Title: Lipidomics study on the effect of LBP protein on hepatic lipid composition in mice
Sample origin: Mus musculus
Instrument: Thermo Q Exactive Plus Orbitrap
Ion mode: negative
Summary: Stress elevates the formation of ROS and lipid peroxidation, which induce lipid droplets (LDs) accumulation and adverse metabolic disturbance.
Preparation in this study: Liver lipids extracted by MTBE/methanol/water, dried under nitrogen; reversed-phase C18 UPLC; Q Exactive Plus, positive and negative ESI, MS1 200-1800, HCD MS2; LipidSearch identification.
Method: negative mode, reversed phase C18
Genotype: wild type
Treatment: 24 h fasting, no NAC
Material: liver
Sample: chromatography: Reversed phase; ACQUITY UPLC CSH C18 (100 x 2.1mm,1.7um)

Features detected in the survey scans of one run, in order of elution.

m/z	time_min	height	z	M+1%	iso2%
420.1560	3.05	1.5e5	-	-	-
596.2791	3.05	1.4e5	-	-	-
537.3221	3.05	1.4e5	-	-	-
785.4267	3.05	1.3e5	-	-	-
809.4376	3.05	1.2e5	-	-	-
660.5272	3.05	1.1e5	-	-	-
398.1764	3.05	1.1e5	-	-	-
312.2543	3.05	1.1e5	-	-	-
632.2585	3.05	1.1e5	-	-	-
633.4881	3.05	1.1e5	-	-	-
450.1601	3.05	8.8e4	-	-	-
759.3904	3.05	7.8e4	-	-	-
370.2962	3.07	6.6e5	1	26	-
401.1638	3.07	6.3e5	1	30	-
454.2033	3.07	6.1e5	-	-	-
419.1536	3.07	3.0e5	-	-	-
746.2435	3.07	2.6e5	-	-	-
893.6057	3.07	2.2e5	-	-	-
691.3983	3.07	2.1e5	-	-	-
814.2302	3.07	2.1e5	-	-	-
460.3039	3.07	1.8e5	-	-	-
470.1980	3.07	1.4e5	-	-	-
438.1267	3.07	1.4e5	-	-	-
784.4269	3.07	1.3e5	-	-	-
338.2701	3.07	1.3e5	-	-	-
574.3138	3.07	1.3e5	-	-	-
427.2000	3.07	1.1e5	-	-	-
445.2386	3.07	9.3e4	-	-	-
261.1342	3.07	9.1e4	-	-	-
291.0410	3.07	6.2e4	-	-	-
792.4463	3.09	5.7e5	1	48	26
429.2662	3.09	4.7e5	1	20	-
451.1639	3.09	4.1e5	1	27	39
253.2171	3.09	4.1e5	-	-	-
709.3986	3.09	2.4e5	1	38	-
752.2599	3.09	2.3e5	-	-	-
452.3170	3.09	2.2e5	-	-	-
752.5115	3.09	2.1e5	-	-	-
787.4275	3.09	2.1e5	-	-	-
455.1915	3.09	1.6e5	-	-	-
475.1148	3.09	1.5e5	-	-	-
428.2703	3.09	1.5e5	-	-	-
395.2206	3.09	1.5e5	-	-	-
465.2073	3.09	1.4e5	-	-	-
1358.0547	3.09	1.4e5	-	-	-
558.1539	3.09	1.4e5	-	-	-
415.3291	3.09	1.2e5	-	-	-
508.2131	3.09	1.1e5	-	-	-
375.2749	3.09	1.1e5	-	-	-
662.2781	3.09	1.1e5	-	-	-
559.3426	3.09	1.1e5	-	-	-
477.1139	3.09	9.7e4	-	-	-
882.2177	3.09	9.6e4	-	-	-
700.2443	3.09	8.7e4	-	-	-
487.1959	3.09	8.0e4	-	-	-
751.5109	3.09	7.7e4	-	-	-
217.0141	3.09	7.4e4	-	-	-
366.3011	3.11	6.6e5	1	26	-
734.5241	3.11	5.9e5	-	-	-
914.5447	3.11	5.0e5	1	58	28
351.2540	3.11	3.7e5	-	-	-
371.2202	3.11	2.7e5	-	-	-
656.3755	3.11	2.7e5	1	56	-
398.1401	3.11	2.1e5	-	-	-
1410.0854	3.11	1.9e5	1	78	-
1384.0703	3.11	1.8e5	-	-	-
478.1138	3.11	1.7e5	-	-	-
476.3175	3.11	1.6e5	-	-	-
542.3368	3.11	1.5e5	-	-	-
349.2386	3.11	1.4e5	-	-	-
401.2906	3.11	1.4e5	-	-	-
461.2938	3.11	1.3e5	-	-	-
439.2089	3.11	1.2e5	-	-	-
607.4741	3.11	1.2e5	-	-	-
417.2129	3.11	1.1e5	-	-	-
485.2001	3.11	1.1e5	-	-	-
704.3965	3.11	1.1e5	-	-	-
515.1896	3.14	1.3e5	-	-	-
433.1909	3.14	1.0e5	-	-	-
443.3011	3.14	1.0e5	-	-	-
446.2702	3.14	6.3e4	-	-	-
494.1606	3.16	4.4e5	-	-	-
690.3962	3.16	3.7e5	-	-	-
500.2076	3.16	3.6e5	-	-	-
778.5263	3.16	2.4e5	1	48	-
432.1608	3.16	2.1e5	-	-	-
422.1324	3.16	1.5e5	-	-	-
732.4069	3.18	8.0e5	1	48	-
474.1714	3.18	3.1e5	1	32	-
716.4115	3.18	2.1e5	-	-	-
427.1784	3.18	1.8e5	-	-	-
804.5414	3.18	1.7e5	-	-	-
438.2081	3.18	1.5e5	-	-	-
750.4736	3.20	4.4e5	1	49	-
818.4613	3.20	2.1e5	-	-	-
453.3025	3.20	1.5e5	-	-	-
682.3907	3.23	7.1e5	1	52	-
708.4071	3.23	5.7e5	1	50	20
516.1820	3.23	4.0e5	1	37	-
776.4879	3.23	2.5e5	-	-	-
481.2067	3.23	1.4e5	-	-	-
844.4770	3.23	1.1e5	-	-	-
480.1145	3.23	9.2e4	-	-	-
786.5560	3.25	6.3e5	-	-	-
511.3461	3.25	2.4e5	-	-	-
499.3092	3.25	2.1e5	1	40	-
309.1740	3.25	2.0e5	-	-	-
1436.1031	3.25	1.9e5	1	90	-
377.2726	3.25	1.8e5	-	-	-
511.2163	3.25	1.6e5	-	-	-
596.3579	3.25	1.4e5	-	-	-
422.1616	3.25	1.3e5	-	-	-
452.3743	3.25	1.3e5	-	-	-
829.5236	3.25	1.3e5	-	-	-
855.5393	3.25	1.1e5	-	-	-
236.0959	3.25	8.6e4	-	-	-
404.9220	3.25	7.1e4	-	-	-
211.1335	3.25	6.2e4	-	-	-
243.0619	3.27	6.1e5	1	10	-
760.5409	3.27	5.5e5	-	-	-
299.9189	3.27	5.3e5	-	-	-
554.3827	3.27	4.5e5	1	40	-
612.3284	3.27	4.2e5	1	45	-
961.6266	3.27	4.2e5	-	-	-
339.1998	3.27	3.6e5	-	-	-
612.3558	3.27	3.4e5	-	-	-
311.1685	3.27	3.2e5	1	22	-
229.9369	3.27	3.2e5	-	-	-
395.1533	3.27	3.1e5	1	25	-
599.3210	3.27	3.0e5	-	-	-
473.3059	3.27	2.8e5	1	41	-
438.3053	3.27	2.7e5	-	-	-
975.6423	3.27	2.6e5	1	56	-
464.1725	3.27	2.6e5	-	-	-
585.3592	3.27	2.5e5	1	33	-
471.2542	3.27	2.5e5	-	-	-
436.2830	3.27	2.1e5	1	36	-
372.9014	3.27	2.1e5	-	-	-
1003.6732	3.27	2.0e5	-	-	-
890.5436	3.27	2.0e5	1	58	-
666.3968	3.27	1.9e5	1	55	-
475.2888	3.27	1.8e5	-	-	-
520.1764	3.27	1.6e5	-	-	-
810.4927	3.27	1.6e5	-	-	-
626.3678	3.27	1.5e5	-	-	-
435.2883	3.27	1.5e5	-	-	-
396.3118	3.27	1.5e5	-	-	-
426.1596	3.27	1.4e5	-	-	-
605.3693	3.27	1.4e5	-	-	-
462.8796	3.27	1.4e5	-	-	-
297.1529	3.27	1.4e5	-	-	-
350.2697	3.27	1.4e5	-	-	-
285.2433	3.27	1.4e5	-	-	-
289.0677	3.27	1.3e5	-	-	-
539.4430	3.27	1.3e5	-	-	-
483.2729	3.27	1.3e5	-	-	-
410.2367	3.27	1.3e5	-	-	-
382.1619	3.27	1.2e5	-	-	-
808.4777	3.27	1.2e5	-	-	-
693.4155	3.27	1.1e5	-	-	-
491.2233	3.27	1.1e5	-	-	-
388.8750	3.27	9.2e4	-	-	-
656.3218	3.27	9.1e4	-	-	-
429.2834	3.27	9.0e4	-	-	-
468.8964	3.27	8.3e4	-	-	-
257.1758	3.27	8.2e4	-	-	-
396.1376	3.27	8.0e4	-	-	-
336.2543	3.27	7.7e4	-	-	-
418.3096	3.27	7.6e4	-	-	-
239.1286	3.27	6.8e4	-	-	-
644.8512	3.27	6.0e4	-	-	-
377.1637	3.29	9.4e5	1	22	-
453.2819	3.29	9.1e5	1	26	49
232.9309	3.29	6.5e5	1	18	-
660.3962	3.29	6.4e5	1	28	-
692.6204	3.29	6.3e5	-	-	-
235.9258	3.29	5.9e5	-	-	-
390.8704	3.29	5.6e5	1	28	-
242.9433	3.29	5.5e5	-	-	-
476.2780	3.29	5.3e5	1	25	-
766.5397	3.29	4.9e5	-	-	-
479.2967	3.29	4.6e5	-	-	-
568.2682	3.29	4.3e5	1	32	-
325.1842	3.29	4.1e5	1	16	-
524.2996	3.29	3.8e5	1	28	-
544.2682	3.29	3.5e5	1	36	-
694.6334	3.29	3.3e5	1	52	-
496.3316	3.29	2.5e5	-	-	-
656.3963	3.29	2.5e5	-	-	-
437.3042	3.29	2.5e5	-	-	-
447.1459	3.29	2.3e5	-	-	-
394.8914	3.29	2.2e5	-	-	-
386.2371	3.29	2.1e5	-	-	-
606.3770	3.29	1.7e5	-	-	-
680.6196	3.29	1.7e5	-	-	-
1017.6900	3.29	1.6e5	-	-	-
360.8808	3.29	1.6e5	-	-	-
812.5078	3.29	1.5e5	-	-	-
520.2661	3.29	1.5e5	-	-	-
854.5911	3.29	1.5e5	-	-	-
